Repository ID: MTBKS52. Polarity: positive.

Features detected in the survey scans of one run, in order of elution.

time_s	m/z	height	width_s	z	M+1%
693	506.232	2.3e1	5	-	-
693	992.516	7.3e1	3	-	-
693	1077.407	1.6e1	4	-	-
694	568.192	5.9e1	8	-	-
694	985.474	2.5e1	4	-	-
694	539.731	1.5e1	3	-	-
694	580.241	6.8e1	10	-	-
694	452.217	5.8e1	5	-	-
694	544.744	3.5e1	4	-	-
694	553.247	3.4e1	7	-	-
694	498.286	2.6e1	8	-	-
694	286.111	2.2e1	6	-	-
695	511.219	5.3e1	5	-	-
695	515.294	4.2e1	3	-	-
695	619.217	3.8e1	3	-	-
695	243.201	3.8e1	6	-	-
695	529.221	3.6e1	7	-	-
695	636.157	3.2e1	8	-	-
695	543.738	2.6e1	6	-	-
695	1058.501	1.9e1	6	-	-
695	542.760	1.6e1	4	-	-
695	506.261	1.4e1	6	-	-
695	523.320	4.3e1	5	-	-
695	431.169	2.9e1	7	-	-
695	287.619	2.2e1	4	-	-
696	632.144	2.7e1	6	-	-
696	309.195	2.3e1	8	-	-
697	568.201	5.1e1	8	-	-
697	569.197	4.9e1	5	-	-
697	633.164	3.7e1	7	-	-
697	112.517	1.7e1	3	-	-
697	553.233	2.8e1	6	-	-
697	544.733	2.3e1	6	-	-
697	573.206	1.7e1	5	-	-
697	112.521	1.4e1	7	-	-
698	405.243	2.4e1	6	-	-
698	423.255	3.0e1	5	-	-
698	338.256	2.3e1	4	-	-
699	571.191	3.7e1	9	-	-
699	601.219	3.7e1	12	-	-
699	515.286	5.4e1	6	-	-
699	309.012	1.7e1	5	-	-
699	280.222	1.6e1	2	-	-
699	677.312	1.3e1	6	-	-
700	597.264	6.1e1	7	-	-
700	511.210	4.4e1	3	-	-
700	182.965	2.4e1	6	-	-
700	115.968	1.6e1	4	-	-
701	544.245	3.3e1	4	-	-
701	598.277	2.6e1	5	-	-
701	110.021	3.3e1	30	-	-
702	679.347	2.1e1	2	-	-
703	113.969	3.9e1	28	-	-
703	140.995	1.6e1	5	-	-
704	158.962	6.4e1	22	-	-
705	128.957	2.4e1	7	-	-
705	110.024	2.2e1	4	-	-
705	130.970	1.8e1	11	-	-
705	143.961	2.5e1	5	-	-
705	113.019	1.5e1	13	-	-
706	597.267	5.4e1	5	-	-
706	112.520	1.6e1	3	-	-
706	1102.462	2.8e1	3	2	116
707	454.262	4.9e1	5	-	-
707	1102.695	3.1e1	4	-	-
707	454.272	4.8e1	8	-	-
707	1104.201	2.4e1	4	-	-
707	113.021	1.8e1	3	-	-
708	1103.213	2.9e1	5	-	-
708	1103.951	2.6e1	3	-	-
708	182.965	2.0e1	3	-	-
709	113.970	4.5e1	3	-	-
709	100.513	3.7e1	39	-	-
709	523.249	7.8e1	10	-	-
710	139.991	4.5e1	8	-	-
711	471.213	4.1e1	4	-	-
711	433.213	6.8e1	2	-	-
711	117.962	1.4e1	17	-	-
712	115.972	2.6e1	12	-	-
713	158.961	4.9e1	9	-	-
714	522.254	6.0e1	4	-	-
715	415.200	3.3e1	5	-	-
715	100.016	1.3e1	4	-	-
715	489.232	7.8e1	7	-	-
715	455.186	3.6e1	7	-	-
715	113.970	3.4e1	5	-	-
715	184.982	2.2e1	4	-	-
715	241.877	1.4e1	3	-	-
716	139.990	4.5e1	8	-	-
716	113.967	3.6e1	21	-	-
716	112.520	1.7e1	6	-	-
717	507.244	5.0e1	11	-	-
717	261.215	4.3e1	6	-	-
717	529.218	2.7e1	4	-	-
717	115.968	2.3e1	9	-	-
718	141.983	2.6e1	4	-	-
719	434.224	2.8e1	4	-	-
719	484.357	2.2e1	4	-	-
720	140.999	1.9e1	3	-	-
720	113.016	1.8e1	5	-	-
